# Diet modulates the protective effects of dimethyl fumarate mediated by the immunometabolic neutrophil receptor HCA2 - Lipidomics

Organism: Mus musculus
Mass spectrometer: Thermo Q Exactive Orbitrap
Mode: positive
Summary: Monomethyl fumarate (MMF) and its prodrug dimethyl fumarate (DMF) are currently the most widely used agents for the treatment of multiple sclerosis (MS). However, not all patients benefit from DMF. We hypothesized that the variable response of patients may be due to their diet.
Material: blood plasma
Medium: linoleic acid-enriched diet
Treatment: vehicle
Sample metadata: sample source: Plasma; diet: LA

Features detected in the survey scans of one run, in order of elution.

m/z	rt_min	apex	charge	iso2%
682.613	19.89	1.6e6	-	-
1492.308	19.89	1.5e6	1	-
887.709	19.89	1.4e6	1	28
589.519	19.89	1.4e6	-	-
1637.370	19.89	1.2e6	-	-
1478.291	19.89	1.2e6	1	-
1688.398	19.89	1.1e6	1	-
1662.379	19.89	1.1e6	1	-
919.734	19.89	1.1e6	-	-
1534.320	19.89	1.1e6	1	61
1606.356	19.89	9.7e5	-	-
649.518	19.89	9.6e5	-	-
889.670	19.89	8.9e5	1	-
1453.273	19.89	7.7e5	-	-
894.847	19.89	6.0e5	-	-
703.621	19.94	1.6e7	1	12
698.665	19.94	1.3e7	1	12
759.647	19.94	1.2e7	1	13
882.753	19.94	4.9e6	1	-
864.765	19.94	4.5e6	1	-
537.488	19.94	4.5e6	1	-
1070.893	19.94	3.5e6	-	-
1048.912	19.94	3.5e6	1	-
1530.323	19.94	3.1e6	1	61
1612.367	19.94	2.8e6	1	68
1638.382	19.94	2.3e6	1	56
838.749	19.94	2.2e6	1	-
1504.308	19.94	1.9e6	1	57
826.761	19.94	1.8e6	-	-
681.638	19.94	1.7e6	1	-
1556.337	19.94	1.7e6	1	70
804.780	19.94	1.7e6	1	-
1384.253	19.94	1.6e6	1	-
453.429	19.94	1.4e6	-	-
1031.902	19.94	1.2e6	-	-
844.823	19.94	8.9e5	1	-
844.672	19.94	7.9e5	1	-
628.536	19.94	6.2e5	-	-
761.587	19.94	4.1e5	-	-
782.569	19.94	4.1e5	-	-
